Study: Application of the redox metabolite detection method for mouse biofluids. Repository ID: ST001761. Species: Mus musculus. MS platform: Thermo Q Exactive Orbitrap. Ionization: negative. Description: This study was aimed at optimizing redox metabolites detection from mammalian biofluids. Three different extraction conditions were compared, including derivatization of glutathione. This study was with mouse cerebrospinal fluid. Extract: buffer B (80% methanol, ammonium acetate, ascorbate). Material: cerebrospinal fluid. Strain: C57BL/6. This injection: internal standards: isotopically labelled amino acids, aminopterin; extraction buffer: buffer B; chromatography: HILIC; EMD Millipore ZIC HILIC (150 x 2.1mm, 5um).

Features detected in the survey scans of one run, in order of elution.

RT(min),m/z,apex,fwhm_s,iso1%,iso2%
1.13,149.061,2.4e4,24,-,-
1.13,112.041,2.1e4,18,-,-
1.16,97.030,2.1e4,18,-,-
1.16,187.062,2.1e4,47,-,-
1.16,183.139,1.9e4,17,-,-
1.19,95.980,1.5e5,56,-,-
1.19,223.134,2.0e4,8,-,-
1.19,225.150,1.9e4,8,-,-
1.21,114.936,5.9e4,8,-,-
1.21,93.019,3.2e4,26,-,-
1.21,197.959,2.7e4,72,-,-
1.21,236.980,2.2e4,9,-,-
1.24,130.993,2.1e4,54,-,-
1.31,87.045,1.5e5,92,-,-
1.31,80.965,1.0e5,92,-,-
1.31,143.035,2.0e4,23,-,-
1.31,166.958,1.9e4,17,-,-
1.34,201.114,2.3e4,72,-,-
1.34,251.096,1.9e4,5,-,-
1.34,139.077,1.9e4,18,-,-
1.36,133.066,2.3e4,68,-,-
1.36,153.992,2.0e4,24,-,-
1.39,350.871,2.1e4,27,-,-
1.39,163.040,1.9e4,8,-,-
1.41,117.020,1.6e5,62,-,-
1.41,299.914,2.0e4,6,-,-
1.44,310.878,3.2e4,14,-,-
1.46,232.925,4.3e4,6,-,-
1.46,221.155,1.9e4,5,-,-
1.49,293.143,2.4e4,5,-,-
1.49,191.020,2.3e4,42,-,-
1.49,89.043,1.9e4,8,-,-
1.51,297.918,2.6e4,12,-,-
1.54,194.940,2.5e4,27,-,-
1.54,107.934,1.9e4,11,-,-
1.59,110.025,9.4e4,119,-,-
1.59,114.936,5.7e4,8,-,-
1.61,86.000,4.0e4,15,-,-
1.61,94.984,1.9e4,6,-,-
1.64,96.009,2.4e4,12,-,-
1.64,156.943,2.1e4,35,-,-
1.64,125.900,2.0e4,18,-,-
1.64,166.958,1.9e4,6,-,-
1.66,123.057,3.2e4,59,-,-
1.69,93.019,3.3e4,14,-,-
1.69,173.119,2.0e4,21,-,-
1.71,137.941,4.3e4,65,-,-
1.74,394.966,2.0e4,4,-,-
1.76,95.980,1.4e5,6,-,-
1.76,426.861,2.2e4,14,-,-
1.79,96.978,9.8e4,39,-,-
1.79,299.045,2.3e4,16,-,-
1.81,421.228,4.9e4,8,22,-
1.81,206.047,1.9e4,30,-,-
1.84,435.959,3.3e4,7,-,-
1.84,79.957,2.2e4,6,-,-
1.84,130.096,2.1e4,15,-,-
1.84,105.056,2.0e4,35,-,-
1.86,313.079,4.7e4,12,21,-
1.86,156.944,2.4e4,38,-,-
1.86,166.044,2.0e4,18,-,-
1.91,280.953,4.3e4,7,-,-
1.94,236.097,3.4e4,17,-,-
1.94,437.242,3.1e4,11,-,-
1.94,392.092,3.1e4,8,-,-
1.94,341.125,1.9e4,5,-,-
1.96,125.900,2.3e4,9,-,-
1.96,153.993,2.3e4,14,-,-
1.96,151.077,2.3e4,39,-,-
1.96,168.990,2.0e4,6,-,-
1.96,186.041,1.8e4,12,-,-
1.98,312.037,2.1e4,9,-,-
1.99,117.020,1.5e5,38,-,-
1.99,114.936,6.4e4,26,-,-
1.99,93.019,3.2e4,14,-,-
1.99,221.183,2.4e4,5,-,-
1.99,112.999,2.4e4,65,-,-
1.99,239.129,2.3e4,6,-,-
1.99,132.868,2.3e4,21,-,-
1.99,241.057,2.1e4,11,-,-
1.99,170.083,1.9e4,33,-,-
1.99,192.104,1.9e4,11,-,-
2.01,93.035,1.3e5,99,-,-
2.01,240.060,2.8e4,15,-,-
2.01,125.097,1.9e4,29,-,-
2.04,257.031,8.9e4,9,17,-
2.04,269.140,2.9e4,9,-,-
2.04,326.053,2.8e4,6,-,-
2.04,211.134,2.7e4,140,-,-
2.04,197.155,2.4e4,21,-,-
2.04,151.052,2.1e4,17,-,-
2.04,96.009,1.9e4,17,-,-
2.06,333.047,1.9e4,7,-,-
2.07,185.155,1.8e5,12,13,-
2.07,254.031,5.9e4,6,-,-
2.09,331.032,1.0e5,9,14,-
2.09,273.026,6.1e4,5,-,-
2.09,199.025,4.9e4,9,-,-
2.09,317.053,4.2e4,9,-,-
2.09,167.038,3.4e4,6,-,-
2.09,230.997,3.0e4,5,-,-
2.09,314.061,2.6e4,8,-,-
2.09,143.035,2.4e4,33,-,-
2.09,242.031,2.4e4,10,-,-
2.12,191.108,2.7e4,56,-,-
2.14,313.057,1.3e5,8,-,-
2.14,96.978,1.0e5,30,-,-
2.14,271.083,2.7e4,10,-,-
2.14,93.019,2.4e4,6,-,-
2.14,131.072,2.3e4,35,-,-
2.14,121.041,1.9e4,13,-,-
2.17,285.026,1.4e5,10,-,-
2.17,166.041,6.7e4,13,-,-
2.17,149.010,6.5e4,18,-,-
2.17,200.057,3.3e4,9,-,-
2.17,125.900,2.5e4,10,-,-
2.17,221.183,2.3e4,12,-,-
2.17,354.048,2.0e4,3,-,-
2.19,201.114,2.5e4,15,-,-
2.19,105.056,2.2e4,25,-,-
2.19,394.967,2.0e4,7,-,-
2.21,242.177,1.6e5,7,15,-
2.21,270.063,1.1e5,9,14,-
2.21,238.036,7.2e4,8,-,-
2.21,199.098,4.2e4,19,-,-
2.21,267.144,2.2e4,16,-,-
2.21,109.077,2.1e4,15,-,-
2.21,89.043,1.9e4,6,-,-
2.24,169.124,4.0e4,32,-,-
2.24,227.020,3.9e4,9,-,-
2.24,93.019,3.1e4,6,-,-
2.24,286.029,2.2e4,3,-,-
2.24,141.056,2.1e4,18,-,-
2.26,299.078,7.7e4,6,-,-
2.26,207.059,3.1e4,10,-,-
2.26,179.036,2.6e4,9,-,-
2.26,127.004,2.6e4,25,-,-
2.26,191.020,1.9e4,10,-,-
2.29,156.007,1.8e5,9,-,-
2.29,283.047,3.5e4,7,-,-
2.29,171.030,3.2e4,12,-,-
2.29,210.041,3.2e4,19,-,-
2.29,404.085,2.9e4,8,-,-
2.29,166.023,2.5e4,13,-,-
2.29,144.976,2.4e4,59,-,-
2.29,197.083,2.2e4,12,-,-
2.29,139.077,1.9e4,31,-,-
2.31,262.058,8.8e4,6,-,-
2.31,158.046,6.3e4,9,-,-
2.31,72.993,3.3e4,13,-,-
2.31,283.257,3.3e4,29,-,-
2.31,133.015,3.2e4,12,-,-
2.31,130.096,2.7e4,12,-,-
2.31,223.135,2.3e4,9,-,-
2.33,289.057,3.9e4,15,-,-
2.34,87.045,1.4e5,20,-,-
2.34,144.031,5.8e4,10,-,-
2.34,166.015,3.8e4,16,-,-
2.34,284.042,3.2e4,9,-,-
2.34,145.088,2.4e4,16,-,-
2.34,213.150,1.9e4,35,-,-
2.36,184.026,8.4e4,17,-,-
2.36,229.036,6.7e4,10,-,-
2.36,114.937,6.4e4,36,-,-
2.36,151.999,6.3e4,10,-,-
2.36,271.047,4.8e4,9,-,-
2.36,236.097,2.1e4,20,-,-
2.36,227.130,1.9e4,12,-,-
2.36,123.009,1.9e4,7,-,-
2.36,240.016,1.9e4,7,-,-
2.39,156.031,1.4e5,11,-,-
2.39,207.013,8.3e4,10,-,-
2.39,287.042,7.3e4,9,-,-
2.39,168.031,6.1e4,14,-,-
2.39,188.057,3.3e4,11,-,-
2.39,365.074,3.2e4,9,-,-
2.39,149.098,2.9e4,44,-,-
2.39,398.074,2.4e4,6,-,-
2.39,185.029,2.2e4,9,-,-
2.39,227.057,2.0e4,5,-,-
2.39,178.096,1.9e4,18,-,-
2.41,333.047,1.3e5,6,10,-
2.41,226.036,1.1e5,6,-,-
2.41,199.026,5.3e4,11,-,-
2.41,124.041,3.0e4,53,-,-
2.41,360.059,2.6e4,10,-,-
2.41,300.073,2.3e4,5,-,-
2.41,239.130,2.2e4,8,-,-
2.41,126.020,2.1e4,30,-,-
2.41,268.047,2.0e4,8,-,-
2.43,327.037,3.8e4,18,-,-
2.43,314.053,3.6e4,11,-,-
2.43,344.064,3.2e4,12,-,-
2.43,254.068,2.3e4,12,-,-
2.44,129.056,1.5e5,17,-,-
2.44,187.025,1.5e5,9,-,-
2.44,274.058,1.4e5,6,14,-
2.44,193.026,8.6e4,9,-,-
2.44,196.026,8.4e4,9,-,-
2.44,378.046,5.3e4,6,-,-
2.44,298.058,5.1e4,6,-,-
2.44,356.064,4.5e4,6,-,-
2.44,152.036,4.2e4,92,-,-
2.44,234.063,4.0e4,7,-,-
2.44,183.042,3.5e4,8,-,-
2.44,202.036,3.2e4,14,-,-
2.44,149.061,2.9e4,9,-,-
2.44,407.085,2.8e4,7,-,-
2.44,173.119,2.2e4,42,-,-
2.44,272.078,2.0e4,12,-,-
2.46,293.052,1.4e5,6,12,-
2.46,281.079,7.1e4,6,-,-
2.46,121.041,6.2e4,11,-,-
2.46,344.122,6.1e4,3,-,-
2.46,169.015,5.7e4,8,-,-
2.46,198.041,5.2e4,16,-,-
2.46,402.106,4.8e4,5,-,-
2.46,307.127,3.8e4,8,-,-
2.46,93.019,3.5e4,6,-,-
2.46,300.037,3.4e4,9,-,-
2.46,196.062,3.1e4,6,-,-
2.46,165.997,2.5e4,32,-,-
2.46,288.073,2.5e4,8,-,-
2.46,301.021,2.0e4,15,-,-
2.46,119.051,2.0e4,31,-,-
2.46,232.047,1.8e4,3,-,-
2.49,94.993,4.1e4,65,-,-
2.49,302.053,2.8e4,9,-,-
2.49,96.009,2.6e4,27,-,-
2.49,138.942,2.4e4,21,-,-
2.49,201.114,2.2e4,26,-,-
2.49,414.069,2.0e4,11,-,-
2.49,361.042,1.9e4,15,-,-
2.51,334.897,3.5e4,14,-,-
2.51,146.966,9.3e4,18,-,-
2.51,257.031,8.2e4,11,-,-
2.51,394.967,4.7e4,3,-,-
2.51,244.986,4.2e4,15,-,-
2.51,180.034,3.5e4,17,-,-
2.51,238.128,3.2e4,6,-,-
2.51,310.879,3.0e4,13,-,-
2.51,236.923,2.9e4,6,-,-
2.51,133.945,2.7e4,36,-,-
2.51,236.980,2.5e4,3,-,-
2.51,331.032,2.5e4,5,-,-
2.51,194.940,2.5e4,20,-,-
2.51,400.870,2.2e4,9,-,-
2.54,182.046,9.1e4,18,-,-
2.54,282.912,3.1e4,11,-,-
2.54,234.925,3.0e4,8,-,-
2.54,199.135,2.7e4,39,-,-
2.59,171.013,1.0e5,12,-,-
2.59,273.062,7.1e4,14,17,-
2.59,213.005,4.3e4,14,-,-
2.59,426.861,2.6e4,3,-,-
2.59,312.915,2.5e4,12,-,-
2.59,222.916,2.5e4,19,-,-
2.59,156.944,2.2e4,17,-,-
2.59,113.097,2.0e4,17,-,-
2.59,254.031,1.9e4,8,-,-
2.62,151.040,1.7e5,226,-,-
2.62,93.019,3.0e4,11,-,-
2.62,269.031,2.3e4,8,-,-
2.64,136.017,2.9e4,14,-,-
2.64,194.083,2.5e4,60,-,-
2.64,109.077,2.0e4,14,-,-
2.64,207.140,1.9e4,8,-,-
2.67,129.020,1.8e5,24,-,-
2.67,139.052,1.3e5,12,-,-
2.67,152.983,1.2e5,14,-,-
2.67,212.057,4.7e4,21,-,-
2.67,329.052,2.5e4,11,-,-
2.67,237.002,2.3e4,12,-,-
2.69,161.046,7.0e4,18,-,-
2.69,345.047,3.2e4,15,-,-
2.69,213.016,2.3e4,14,-,-
2.69,123.020,2.2e4,20,-,-
2.69,105.056,2.2e4,17,-,-
2.69,152.044,2.0e4,8,-,-
2.69,267.144,1.9e4,17,-,-
2.69,191.020,1.9e4,12,-,-
2.71,346.042,3.3e4,9,-,-
2.72,149.001,1.0e5,12,-,-
2.72,159.030,6.5e4,18,-,-
2.72,153.031,6.1e4,15,-,-
2.72,261.026,5.4e4,18,-,-
2.72,247.046,3.9e4,15,-,-
2.72,151.077,2.9e4,14,-,-
2.72,301.057,2.3e4,12,-,-
2.72,165.056,2.1e4,15,-,-
2.72,125.900,2.0e4,18,-,-
2.74,244.047,6.2e4,18,-,-
2.74,92.022,5.7e4,261,-,-
2.74,287.041,5.2e4,14,-,-
2.74,310.042,4.5e4,9,-,-
2.74,93.019,4.2e4,12,-,-
2.74,309.281,2.8e4,12,-,-
2.74,140.036,2.7e4,47,-,-
2.74,223.077,2.4e4,9,-,-
2.74,181.992,2.3e4,15,-,-
2.74,206.991,2.1e4,12,-,-
2.74,180.031,1.9e4,17,-,-
2.74,154.999,1.9e4,12,-,-
2.76,229.036,1.0e5,21,-,-
2.77,226.036,1.1e5,15,12,-
2.77,238.036,9.5e4,14,-,-
2.77,224.020,4.8e4,9,-,-
2.77,297.026,3.7e4,13,-,-
2.77,332.063,3.1e4,18,-,-
2.77,207.139,3.0e4,6,-,-
2.77,125.061,2.3e4,32,-,-
2.77,123.009,1.9e4,17,-,-
2.77,406.100,1.9e4,18,-,-
2.77,250.153,1.9e4,9,-,-
2.79,170.046,7.1e4,17,-,-
2.79,323.063,5.2e4,20,-,-
2.79,131.072,4.9e4,29,-,-
2.79,113.025,4.5e4,24,-,-
2.79,242.031,4.3e4,14,-,-
2.79,112.041,2.5e4,23,-,-
2.79,319.031,2.5e4,12,-,-
2.79,215.039,2.0e4,11,-,-
2.79,254.067,2.0e4,9,-,-
2.79,149.061,2.0e4,15,-,-
2.79,326.053,1.9e4,24,-,-
2.79,257.925,1.8e4,3,-,-
2.82,138.020,1.1e5,421,-,-
2.82,96.978,1.0e5,41,-,-
2.82,247.035,3.0e4,17,-,-
2.82,141.056,2.4e4,24,-,-
2.82,112.988,2.1e4,17,-,-
2.84,129.020,1.6e5,5,-,-
2.84,330.047,4.6e4,11,-,-
2.84,286.057,4.0e4,29,-,-
2.87,243.051,7.1e4,14,-,-
2.87,83.014,4.6e4,66,-,-
2.87,185.046,4.3e4,14,-,-
2.87,157.062,3.9e4,15,-,-
2.87,226.073,3.5e4,6,-,-
2.87,133.015,3.2e4,23,-,-
2.87,168.976,3.0e4,12,-,-
2.87,194.940,2.8e4,15,-,-
2.87,166.023,2.5e4,15,-,-
2.87,213.150,2.4e4,17,-,-
2.87,159.103,2.3e4,69,-,-
2.87,199.134,2.3e4,15,-,-
2.87,314.933,2.2e4,6,-,-
2.87,144.976,2.1e4,12,-,-
2.87,183.041,1.9e4,9,-,-
2.89,188.987,5.8e4,12,-,-
2.89,98.996,5.1e4,14,-,-
2.89,153.993,2.3e4,15,-,-
2.89,207.140,2.1e4,11,-,-
2.89,336.899,2.1e4,5,-,-
2.89,257.078,1.9e4,20,-,-
2.92,157.021,1.6e5,11,-,-
2.92,233.031,1.5e5,14,-,-
2.92,200.021,6.5e4,18,-,-
2.92,272.042,4.8e4,18,-,-
2.92,204.052,3.9e4,14,-,-
2.92,169.062,3.9e4,17,-,-
2.92,277.057,3.9e4,12,-,-
2.92,242.068,3.2e4,11,-,-
2.92,211.025,3.1e4,15,-,-
2.92,188.021,2.7e4,11,-,-
2.92,180.990,2.7e4,8,-,-
2.92,231.015,2.4e4,15,-,-
2.92,241.992,2.0e4,11,-,-
2.94,190.036,1.5e5,17,-,-
2.94,213.041,4.6e4,17,-,-
2.94,173.046,4.3e4,24,-,-
2.94,208.969,2.3e4,6,-,-
2.94,404.085,2.1e4,29,-,-
2.94,319.900,2.0e4,14,-,-
2.97,172.026,1.5e5,14,-,-
2.97,257.067,8.3e4,22,20,-
2.97,125.025,4.7e4,20,-,-
2.97,386.074,4.0e4,18,-,-
2.97,159.067,3.3e4,48,-,-
2.97,233.192,2.5e4,6,-,-
2.97,113.000,2.3e4,14,-,-
2.97,139.077,2.2e4,11,-,-
2.97,221.183,2.2e4,6,-,-
2.97,267.144,2.1e4,8,-,-
2.97,251.166,2.0e4,8,-,-
2.97,151.052,2.0e4,6,-,-
2.97,236.980,1.9e4,30,-,-
2.97,223.077,1.9e4,9,-,-
2.99,114.020,1.8e5,23,-,-
2.99,157.005,8.8e4,11,-,-
2.99,96.009,4.9e4,20,-,-
2.99,141.020,4.3e4,26,-,-
2.99,116.036,4.2e4,20,-,-
2.99,207.013,3.6e4,17,-,-
2.99,255.052,3.4e4,15,-,-
2.99,153.092,2.7e4,33,-,-
2.99,395.391,2.3e4,9,-,-
2.99,261.062,2.0e4,6,-,-
2.99,178.096,1.9e4,8,-,-
2.99,166.051,1.9e4,9,-,-
